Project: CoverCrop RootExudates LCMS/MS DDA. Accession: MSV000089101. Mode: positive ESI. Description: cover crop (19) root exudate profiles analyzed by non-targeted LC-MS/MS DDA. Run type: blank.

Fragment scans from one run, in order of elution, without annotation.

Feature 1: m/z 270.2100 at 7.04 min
peak_mz:
74.0602,116.0713,117.0736,228.0864,252.2021,256.2043
Intensity:
20,100,6,2,2,2

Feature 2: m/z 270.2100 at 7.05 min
peak_mz:
74.0600,116.0715,210.2223,227.1673,252.1813
Intensity:
15,100,2,3,3

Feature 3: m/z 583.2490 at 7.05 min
peak_mz:
261.0862,345.1460,359.1751,395.1730,409.1877,409.2060,423.2051,424.2050,438.2668,492.1915
Intensity:
26,94,64,76,64,27,100,27,37,28

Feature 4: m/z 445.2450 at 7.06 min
peak_mz:
206.0461,240.2325,241.2363,307.2726,308.2749
Intensity:
66,100,10,18,2

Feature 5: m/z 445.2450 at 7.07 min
peak_mz:
206.0460,207.0527,240.2328,241.2363,307.2734
Intensity:
62,2,100,10,18

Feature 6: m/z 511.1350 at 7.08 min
peak_mz:
149.0241,207.0667,265.1075,266.1118
Intensity:
3,16,100,10

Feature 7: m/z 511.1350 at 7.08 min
peak_mz:
149.0239,207.0666,265.1076,266.1118
Intensity:
3,13,100,10

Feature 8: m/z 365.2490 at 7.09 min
peak_mz:
126.0538,184.1886,195.9565,240.2340,241.2381,262.2152,291.1138,307.2737,308.2787,324.1610
Intensity:
25,6,8,84,8,51,6,100,15,7

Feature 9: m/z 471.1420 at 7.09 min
peak_mz:
149.0216,149.0283,189.0590,207.0638,208.0658,247.1087,265.1044,265.1172,265.1255,297.0445
Intensity:
14,16,47,100,10,8,37,35,13,20

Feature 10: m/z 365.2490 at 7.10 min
peak_mz:
69.0705,78.0467,126.0539,240.2304,240.2441,241.2337,262.2262,307.2721,307.2959,308.2672
Intensity:
14,9,46,57,35,14,35,100,11,15

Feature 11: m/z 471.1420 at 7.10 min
peak_mz:
131.0928,149.0229,149.0315,189.0571,207.0595,207.0680,232.0708,265.1085,313.1926,355.0828
Intensity:
8,52,17,38,33,100,8,68,10,12

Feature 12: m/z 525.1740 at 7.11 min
peak_mz:
203.0805,247.0695,248.0731,279.1386,301.1174,302.1226,302.1331,493.1810
Intensity:
9,72,4,2,100,7,3,2

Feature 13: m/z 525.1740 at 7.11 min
peak_mz:
203.0764,203.0870,247.0692,248.0741,301.1167,302.1226,493.1788
Intensity:
5,4,79,3,100,11,3

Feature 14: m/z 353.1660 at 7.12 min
peak_mz:
163.0731,179.0765,209.0485,265.1821,271.1220,271.2017,279.1594,291.2406,335.2234,336.1954
Intensity:
81,84,61,55,55,80,100,50,84,65

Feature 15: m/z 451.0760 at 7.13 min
peak_mz:
149.0236,149.1061,171.0037,207.0683,207.0771,229.0448,229.0541,230.0592,263.0886,328.2126
Intensity:
68,14,42,92,24,47,100,10,34,9

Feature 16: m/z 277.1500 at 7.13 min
peak_mz:
81.0733,93.0704,133.9117,133.9191,172.1181,199.1156,201.0457,203.0807,217.0995,233.2160
Intensity:
55,53,44,46,44,55,100,42,45,53

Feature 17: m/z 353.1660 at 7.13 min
peak_mz:
112.1159,121.1057,180.1533,209.1132,271.1682,279.1584,279.1744,279.1985,294.1453,307.1959
Intensity:
73,85,88,77,75,100,87,83,68,70

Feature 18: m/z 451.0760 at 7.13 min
peak_mz:
149.0204,149.0272,150.0371,171.0082,205.0533,207.0653,229.0479,230.0571,263.0959,352.1969
Intensity:
37,67,12,27,25,86,100,14,33,14

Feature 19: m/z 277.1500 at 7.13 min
peak_mz:
91.0569,133.1054,147.1229,161.1387,177.0630,201.0402,201.0533,207.1316,235.1146,241.0912
Intensity:
23,23,41,30,21,51,100,26,24,24

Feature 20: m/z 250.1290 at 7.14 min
peak_mz:
105.0692,144.9901,206.0981,207.1076,220.1108,222.1255,234.1289,235.1356,235.1481,236.1487
Intensity:
4,4,6,4,8,18,7,100,39,12

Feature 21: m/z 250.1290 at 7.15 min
peak_mz:
84.0821,147.1178,206.0991,207.1083,221.1210,222.1276,234.1327,235.1365,235.1465,236.1369
Intensity:
3,6,3,4,6,21,11,100,34,11

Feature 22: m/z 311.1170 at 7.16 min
peak_mz:
95.0897,119.0886,164.1190,191.1177,212.1498,222.1405,223.1003,229.0791,237.1156,253.0990
Intensity:
59,63,48,100,97,54,60,63,54,56

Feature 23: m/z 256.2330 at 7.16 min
peak_mz:
70.0674,88.0783,102.0979,185.1180,199.1320,199.1424,200.1435,213.1511,238.1609,240.1808
Intensity:
41,100,33,52,52,57,29,43,40,30

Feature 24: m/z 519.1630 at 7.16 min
peak_mz:
197.0428,207.0740,229.0442,279.1276,279.1366,287.1601,305.0951,323.1368,323.1595,403.1002
Intensity:
60,59,46,35,100,37,58,38,76,77

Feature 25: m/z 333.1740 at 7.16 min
peak_mz:
163.0795,206.1127,221.1231,222.0823,243.2122,251.0957,251.1521,258.1177,287.1098,301.1808
Intensity:
58,39,48,42,42,100,52,59,93,48

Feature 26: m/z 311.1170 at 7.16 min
peak_mz:
93.0757,95.0860,119.0855,121.0595,121.0704,141.0459,143.0946,205.0114,271.1244,275.2059
Intensity:
69,63,59,59,56,54,100,62,97,56

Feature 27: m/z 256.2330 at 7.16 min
peak_mz:
67.0587,88.0747,102.0934,109.1048,171.1070,199.1350,199.1432,200.1438,213.1461,238.1576
Intensity:
58,100,47,53,53,73,68,49,50,73

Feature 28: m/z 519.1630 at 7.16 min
peak_mz:
149.0253,197.0471,207.0734,247.1246,279.1324,305.1064,323.1538,403.0996,404.1243,411.6824
Intensity:
25,51,40,30,28,51,100,39,27,46

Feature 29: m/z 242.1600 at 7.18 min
peak_mz:
107.0946,185.1190,198.1306,199.1352,200.1587,212.1465,226.0655,226.1612,227.0753,227.0862
Intensity:
21,39,17,100,19,23,28,21,77,21

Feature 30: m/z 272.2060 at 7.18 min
peak_mz:
70.0672,100.0760,101.0821,112.1096,157.1011,174.1248,174.1375,200.1362,215.1711,254.2473
Intensity:
4,100,5,4,5,4,5,4,6,10

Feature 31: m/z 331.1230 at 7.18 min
peak_mz:
99.0527,107.0880,108.0980,116.0652,132.0954,187.1148,199.0570,203.0743,230.7430,231.1047
Intensity:
40,36,42,40,100,31,35,57,42,53

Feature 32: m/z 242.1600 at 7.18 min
peak_mz:
184.1114,185.1159,185.1247,199.1283,199.1399,208.1171,212.1486,213.1518,224.1414,227.0751
Intensity:
18,19,18,29,100,26,14,22,18,35

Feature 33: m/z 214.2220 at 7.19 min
peak_mz:
109.1003,131.9376,134.0039,134.0137,141.0663,141.0731,156.0753,175.0482,180.0890,197.9665
Intensity:
22,30,100,26,20,36,20,38,20,22

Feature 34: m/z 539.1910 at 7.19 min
peak_mz:
203.0780,247.0662,247.0778,261.0860,262.0850,301.1161,301.1354,302.1225,315.1337,316.1365
Intensity:
14,55,36,100,10,70,12,13,82,9

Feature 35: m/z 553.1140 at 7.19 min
peak_mz:
149.0231,207.0587,207.0706,229.0436,229.0534,230.0536,363.1180,413.1275,435.1037,435.1295
Intensity:
25,17,56,88,100,15,19,24,16,16

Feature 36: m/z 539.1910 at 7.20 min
peak_mz:
193.0681,203.0846,247.0710,261.0848,301.1181,315.1307,315.1454,316.1255,464.2264,522.2258
Intensity:
4,4,72,100,99,49,17,5,4,4

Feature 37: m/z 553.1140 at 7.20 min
peak_mz:
207.0601,207.0712,229.0477,229.0610,363.1006,395.0766,413.1264,436.1128,453.1236,455.2081
Intensity:
45,22,100,43,21,48,18,15,27,15

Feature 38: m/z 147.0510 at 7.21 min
peak_mz:
65.0388,77.0382,77.0427,78.0464,92.0592,94.0688,105.0306,105.0384,105.0716,105.9582
Intensity:
6,97,27,6,9,7,21,100,7,6

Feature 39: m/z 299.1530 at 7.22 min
peak_mz:
91.0555,122.1177,137.0640,142.0683,153.0522,183.0508,200.1466,243.2053,258.2075,272.1693
Intensity:
49,80,39,33,100,43,36,43,41,32

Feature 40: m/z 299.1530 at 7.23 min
peak_mz:
103.0534,107.0522,145.1013,167.0780,213.0911,217.1733,241.0219,243.1506,284.2220,299.1537
Intensity:
50,64,71,57,52,78,53,98,59,100

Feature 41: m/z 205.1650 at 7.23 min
peak_mz:
67.0556,79.0578,81.0703,91.0527,93.0729,95.0873,105.0742,107.0817,107.0876,123.1169
Intensity:
24,54,64,40,100,23,27,40,28,39

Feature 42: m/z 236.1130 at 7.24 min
peak_mz:
206.0949,207.1142,208.1124,220.1116,221.1210,222.1233
Intensity:
4,4,6,5,100,9

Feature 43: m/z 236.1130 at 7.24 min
peak_mz:
163.0657,194.1001,205.0916,206.0948,207.1102,208.1158,220.1163,221.1210,222.1234,222.1347
Intensity:
3,2,2,3,7,9,14,100,8,3

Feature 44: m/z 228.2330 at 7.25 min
peak_mz:
60.0820,71.0867,85.1020,100.9643,109.1045,123.1206,172.0790,186.0920,198.0909,213.1169
Intensity:
100,46,33,37,34,39,78,71,57,47

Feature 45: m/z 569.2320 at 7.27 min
peak_mz:
149.0236,157.0482,207.0709,265.1021,265.1129,345.1410,363.1435,423.2028,489.3951,550.3892
Intensity:
46,66,54,78,100,89,60,66,44,44

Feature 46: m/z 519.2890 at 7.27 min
peak_mz:
252.3096,265.1195,265.1345,279.1370,305.1064,347.1944,367.1695,389.2669,447.2938,461.1504
Intensity:
9,12,20,53,21,18,16,10,100,33

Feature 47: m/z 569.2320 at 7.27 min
peak_mz:
157.0479,247.0683,265.1087,345.1392,349.1897,369.1581,386.1298,403.0208,421.1900,421.2018
Intensity:
31,22,76,100,19,18,21,28,55,20

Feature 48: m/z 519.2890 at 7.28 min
peak_mz:
229.0452,265.1128,265.1263,277.9776,279.1360,305.0991,429.2794,447.2650,447.2946,461.1443
Intensity:
24,53,75,25,83,31,29,25,100,49

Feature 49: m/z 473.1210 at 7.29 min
peak_mz:
89.0584,149.0258,149.0358,150.0285,189.0630,193.0518,237.0752,237.0853,306.9654,331.2180
Intensity:
8,67,9,9,10,100,30,26,9,9

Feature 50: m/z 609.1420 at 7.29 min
peak_mz:
100.1211,157.0425,157.0517,179.0290,179.0392,207.0667,265.1064,265.1204,518.3553,522.1670
Intensity:
36,25,24,40,32,63,100,26,33,31

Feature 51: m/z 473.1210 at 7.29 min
peak_mz:
89.0681,133.0904,147.0358,149.0249,193.0515,194.0555,203.1814,237.0727,315.2056,370.1236
Intensity:
6,8,11,81,100,6,6,28,9,11

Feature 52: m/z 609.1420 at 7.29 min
peak_mz:
89.0613,179.0317,207.0585,207.0703,208.0675,215.9769,265.1064,453.1221,478.8543,601.8734
Intensity:
11,39,10,25,16,10,100,13,19,12

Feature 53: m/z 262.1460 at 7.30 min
peak_mz:
107.0856,115.0674,120.0397,121.0595,171.1108,205.0905,218.1900,246.1149,247.1117,247.1428
Intensity:
100,83,49,54,79,58,62,50,67,79

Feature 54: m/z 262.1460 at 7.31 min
peak_mz:
148.1160,173.0578,205.0839,206.0943,233.1221,246.1087,246.1319,247.1203,247.1332,248.1230
Intensity:
55,33,32,34,33,58,81,100,64,44

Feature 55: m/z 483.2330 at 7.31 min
peak_mz:
117.0887,117.0959,124.1218,175.1230,175.1343,273.0970,447.2341,447.2654,456.2412,466.7308
Intensity:
100,66,20,27,37,23,20,25,26,28

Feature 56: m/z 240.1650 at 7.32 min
peak_mz:
74.0940,111.0445,112.0475,130.1602,131.1596,131.1669,191.1794,210.1236,210.1355,224.1432
Intensity:
2,100,3,48,2,7,3,5,2,2

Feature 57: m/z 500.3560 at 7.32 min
peak_mz:
59.0494,117.0918,117.0972,138.0927,152.1058,152.1152,175.1348,238.1799,262.1782,337.0792
Intensity:
10,25,11,13,11,8,10,6,100,19

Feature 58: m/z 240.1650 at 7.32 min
peak_mz:
57.0714,72.0809,74.0963,111.0453,112.0463,128.1410,130.1593,131.1631,211.1418
Intensity:
2,2,4,100,4,5,61,3,2

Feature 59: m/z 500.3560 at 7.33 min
peak_mz:
117.0933,138.0898,152.1081,175.1374,245.1371,252.1991,262.1797,337.0775,337.0895,378.1028
Intensity:
87,25,24,15,11,19,100,30,11,15

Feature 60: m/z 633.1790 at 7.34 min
peak_mz:
207.0573,343.1606,373.1177,455.9915,485.1672,485.1881,486.1848,543.3232,550.2853,614.7642
Intensity:
33,30,34,45,100,32,37,26,59,34
